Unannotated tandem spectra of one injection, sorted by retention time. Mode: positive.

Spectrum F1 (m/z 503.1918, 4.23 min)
strong (>30%): 149.057
medium (5-30%): 105.029 150.060 193.082 293.103 337.128

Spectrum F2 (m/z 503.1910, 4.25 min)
strong (>30%): 149.057
medium (5-30%): 150.062 193.082 293.105 337.127 501.278 501.330
weak (<5%): 233.075

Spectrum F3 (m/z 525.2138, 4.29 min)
strong (>30%): 525.209
medium (5-30%): 157.079 305.098 523.312
weak (<5%): 95.044 125.089 261.115 262.990 297.214 407.240 409.121 453.324 508.378 522.349

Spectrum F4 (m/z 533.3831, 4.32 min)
strong (>30%): 531.368 533.382
weak (<5%): 123.037 133.089 137.094 147.079 169.119 207.135 235.166 251.129 393.230 530.326 530.370 530.408

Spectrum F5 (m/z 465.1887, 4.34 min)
strong (>30%): 465.189
medium (5-30%): 89.055 99.078 235.128 264.175 305.175 319.185 335.214 411.263 429.301 449.300 462.291 463.231 463.269

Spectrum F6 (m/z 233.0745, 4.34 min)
strong (>30%): 233.076
medium (5-30%): 185.071 204.049 215.018

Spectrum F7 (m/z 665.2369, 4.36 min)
strong (>30%): 337.105 351.120
medium (5-30%): 338.108 352.122 353.128 663.370 663.402

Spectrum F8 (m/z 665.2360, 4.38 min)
strong (>30%): 337.104 351.123 663.433
medium (5-30%): 335.222 338.108 352.127 357.146 661.393 662.390
weak (<5%): 209.155 349.240 353.121 353.233

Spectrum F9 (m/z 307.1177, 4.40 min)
strong (>30%): 179.105 291.195
medium (5-30%): 95.080 149.057 153.094 165.087 177.129 261.184 276.152 285.141 288.243 292.197 298.086 305.162

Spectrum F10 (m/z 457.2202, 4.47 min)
strong (>30%): 105.031 149.057 247.133 265.141 291.163
medium (5-30%): 91.049 133.091 143.080 183.116 228.074 248.137 266.142 292.161 455.333

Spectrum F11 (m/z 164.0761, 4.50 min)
strong (>30%): 105.029 164.076
medium (5-30%): 106.032

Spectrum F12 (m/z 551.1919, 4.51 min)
strong (>30%): 149.056 193.084
medium (5-30%): 150.062 341.100 548.364
weak (<5%): 194.088

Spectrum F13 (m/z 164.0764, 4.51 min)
strong (>30%): 105.029 164.076
medium (5-30%): 106.033

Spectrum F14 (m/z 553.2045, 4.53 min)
strong (>30%): 553.204
medium (5-30%): 149.058 333.097 551.564
weak (<5%): 87.039 133.083 150.059 193.084 550.329 550.368 550.809 551.321 551.354 551.656

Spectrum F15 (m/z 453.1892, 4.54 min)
strong (>30%): 453.189
medium (5-30%): 451.307
weak (<5%): 115.082 124.088 133.081 155.144 177.158 201.164 245.132 273.186 331.150 389.310 433.275 450.281

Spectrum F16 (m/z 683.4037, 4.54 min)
strong (>30%): 683.401
medium (5-30%): 133.082 177.109 210.119 337.103 338.107 365.137 366.138 679.464 680.455 681.397 681.460 681.747
weak (<5%): 89.053

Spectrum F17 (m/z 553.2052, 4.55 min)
strong (>30%): 553.205
medium (5-30%): 333.094 388.306 551.324 551.657
weak (<5%): 89.055 106.046 133.083 177.111 188.103 293.207 389.310 431.168 550.331

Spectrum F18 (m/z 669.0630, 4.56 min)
strong (>30%): 669.057
medium (5-30%): 89.054 133.083 144.073 166.088 177.109 666.423 666.720 667.073 667.399
weak (<5%): 85.097 188.102 265.169 276.157

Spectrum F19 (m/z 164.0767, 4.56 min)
strong (>30%): 105.029 164.076
medium (5-30%): 106.032

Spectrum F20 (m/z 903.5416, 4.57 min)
strong (>30%): 903.540
medium (5-30%): 901.060 901.559
weak (<5%): 89.055 124.076 133.082 175.099 177.110 210.116 221.135 247.208 265.169 291.233 900.532

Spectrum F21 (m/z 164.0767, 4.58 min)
strong (>30%): 105.029 164.077
medium (5-30%): 106.033

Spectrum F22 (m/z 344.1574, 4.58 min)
strong (>30%): 163.073
medium (5-30%): 105.029 164.076

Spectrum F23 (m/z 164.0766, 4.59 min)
strong (>30%): 105.030 164.077
medium (5-30%): 106.033

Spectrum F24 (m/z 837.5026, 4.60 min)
strong (>30%): 837.499
medium (5-30%): 835.021 835.523
weak (<5%): 89.055 133.083 165.089 177.109 188.102 210.115 247.205 265.166 291.235 805.000 834.483

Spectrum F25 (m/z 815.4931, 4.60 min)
strong (>30%): 815.486
medium (5-30%): 133.082 813.009 813.508
weak (<5%): 89.055 155.096 175.096 177.110 188.100 221.137 247.207 265.163 291.233 812.476

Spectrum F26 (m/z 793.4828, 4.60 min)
strong (>30%): 793.473
medium (5-30%): 133.083 177.111 790.992 791.496
weak (<5%): 89.055 166.087 199.124 221.137 243.149 247.204 265.163 291.231 790.462

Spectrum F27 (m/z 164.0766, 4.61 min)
strong (>30%): 105.029 164.077
medium (5-30%): 106.033

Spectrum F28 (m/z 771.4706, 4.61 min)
strong (>30%): 771.460
medium (5-30%): 133.083 177.110 768.974 769.485
weak (<5%): 89.055 155.098 199.124 221.138 243.151 247.205 265.163 291.230 768.451

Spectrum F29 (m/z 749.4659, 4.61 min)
strong (>30%): 89.056 133.083 177.110 221.137 247.205 291.231 746.440 746.966 747.470
medium (5-30%): 87.039 155.096 199.124 243.152 265.165

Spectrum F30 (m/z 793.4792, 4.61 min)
strong (>30%): 793.473
medium (5-30%): 133.083 177.110 790.993 791.500
weak (<5%): 87.038 89.054 199.126 221.136 247.205 265.164 291.234 782.480 790.458

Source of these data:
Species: Homo sapiens
Instrument: maXis
Material: skin
Clinical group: healthy
Dataset: DrugMetabolism
Accession: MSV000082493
